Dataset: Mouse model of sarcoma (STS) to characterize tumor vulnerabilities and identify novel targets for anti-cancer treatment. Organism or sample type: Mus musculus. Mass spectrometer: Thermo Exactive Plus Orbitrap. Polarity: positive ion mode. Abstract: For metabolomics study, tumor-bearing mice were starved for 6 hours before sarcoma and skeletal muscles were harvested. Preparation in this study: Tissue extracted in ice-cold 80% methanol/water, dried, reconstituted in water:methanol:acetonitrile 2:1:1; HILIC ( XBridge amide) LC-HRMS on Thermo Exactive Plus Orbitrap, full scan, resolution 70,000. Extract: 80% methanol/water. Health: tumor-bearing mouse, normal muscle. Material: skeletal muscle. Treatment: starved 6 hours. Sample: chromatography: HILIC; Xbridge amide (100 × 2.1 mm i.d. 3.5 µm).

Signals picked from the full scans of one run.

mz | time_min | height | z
121.065 | 1.80 | 1.1e6 | 1
306.280 | 1.80 | 1.0e6 | 1
414.216 | 1.80 | 7.3e5 | 1
203.122 | 1.80 | 6.6e5 | -
220.046 | 1.80 | 6.3e5 | -
360.327 | 1.80 | 6.2e5 | 1
199.181 | 1.82 | 8.7e6 | 1
278.248 | 1.82 | 1.1e6 | 1
243.128 | 1.82 | 8.7e5 | -
256.170 | 1.82 | 5.9e5 | 1
280.264 | 1.84 | 5.2e6 | 1
371.249 | 1.84 | 2.0e6 | 1
221.075 | 1.84 | 1.7e6 | 1
179.064 | 1.84 | 1.7e6 | 1
175.090 | 1.84 | 6.9e5 | -
228.196 | 1.84 | 6.1e5 | -
130.032 | 1.84 | 5.9e5 | -
171.150 | 1.86 | 3.4e7 | 1
306.243 | 1.86 | 7.1e5 | 1
504.338 | 1.86 | 6.1e5 | 1
213.160 | 1.88 | 1.9e7 | 1
88.076 | 1.88 | 1.0e6 | -
440.316 | 1.88 | 8.8e5 | 1
226.181 | 1.90 | 1.2e6 | 1
157.134 | 1.90 | 7.4e5 | -
244.191 | 1.90 | 6.0e5 | -
98.975 | 1.96 | 2.4e6 | 1
124.025 | 1.96 | 1.8e6 | 1
140.002 | 1.96 | 1.4e6 | 1
118.086 | 1.98 | 4.4e6 | 1
142.035 | 1.98 | 2.2e6 | 1
165.051 | 1.98 | 1.3e6 | 1
320.259 | 1.98 | 8.7e5 | 1
316.212 | 1.98 | 8.7e5 | 1
163.039 | 1.98 | 7.6e5 | 1
258.149 | 1.98 | 7.1e5 | 1
194.118 | 1.98 | 6.7e5 | -
101.071 | 1.98 | 6.1e5 | -
300.290 | 2.00 | 2.1e7 | 1
256.264 | 2.00 | 1.9e6 | 1
282.280 | 2.06 | 1.5e7 | 1
350.305 | 2.06 | 8.9e5 | 1
563.552 | 2.06 | 5.8e5 | 1
308.295 | 2.08 | 2.2e6 | 1
220.118 | 2.16 | 2.4e6 | 1
326.306 | 2.16 | 1.9e6 | 1
328.321 | 2.22 | 4.8e7 | 1
362.342 | 2.22 | 2.1e6 | 1
123.055 | 2.24 | 1.4e7 | 1
352.321 | 2.24 | 9.0e5 | 1
425.374 | 2.26 | 6.6e5 | 1
284.295 | 2.30 | 7.1e6 | 1
310.311 | 2.33 | 6.4e6 | 1
338.342 | 2.43 | 6.2e6 | 1
356.353 | 2.47 | 7.0e5 | 1
388.342 | 2.51 | 1.3e7 | 1
364.358 | 2.51 | 2.2e6 | 1
416.374 | 2.51 | 1.2e6 | 1
371.316 | 2.53 | 9.3e7 | 1
259.191 | 2.53 | 4.7e6 | 1
129.055 | 2.53 | 2.8e6 | 1
101.060 | 2.53 | 2.8e6 | 1
111.044 | 2.53 | 1.6e6 | 1
83.049 | 2.53 | 1.3e6 | 1
147.065 | 2.53 | 1.2e6 | -
241.180 | 2.53 | 1.2e6 | 1
354.337 | 2.53 | 7.3e5 | 1
114.066 | 2.53 | 5.7e5 | -
409.272 | 2.59 | 2.5e6 | 1
393.298 | 2.59 | 2.4e6 | 1
112.896 | 2.59 | 1.2e6 | -
143.118 | 2.67 | 1.0e6 | -
114.091 | 2.67 | 7.1e5 | -
123.051 | 2.67 | 5.4e5 | -
117.102 | 2.67 | 5.4e5 | -
426.358 | 2.68 | 1.4e8 | 1
400.342 | 2.68 | 1.0e8 | 1
424.342 | 2.68 | 9.5e7 | 1
428.374 | 2.68 | 2.4e7 | 1
452.374 | 2.68 | 1.4e7 | 1
454.389 | 2.68 | 1.2e7 | 1
422.327 | 2.68 | 4.9e6 | 1
448.342 | 2.68 | 3.3e6 | 1
450.358 | 2.68 | 2.7e6 | 1
414.358 | 2.68 | 1.8e6 | 1
472.342 | 2.68 | 1.7e6 | 1
446.327 | 2.68 | 1.3e6 | 1
474.358 | 2.68 | 1.3e6 | 1
85.027 | 2.68 | 1.2e6 | -
412.342 | 2.68 | 1.0e6 | 1
384.772 | 2.68 | 7.7e5 | 2
480.405 | 2.68 | 6.8e5 | 1
440.373 | 2.68 | 6.6e5 | 1
627.535 | 2.68 | 6.2e5 | 1
123.055 | 2.70 | 2.1e8 | 1
398.327 | 2.70 | 3.3e7 | 1
89.071 | 2.70 | 1.8e6 | -
243.183 | 2.70 | 1.7e6 | -
386.327 | 2.70 | 1.4e6 | 1
80.050 | 2.70 | 5.9e5 | -
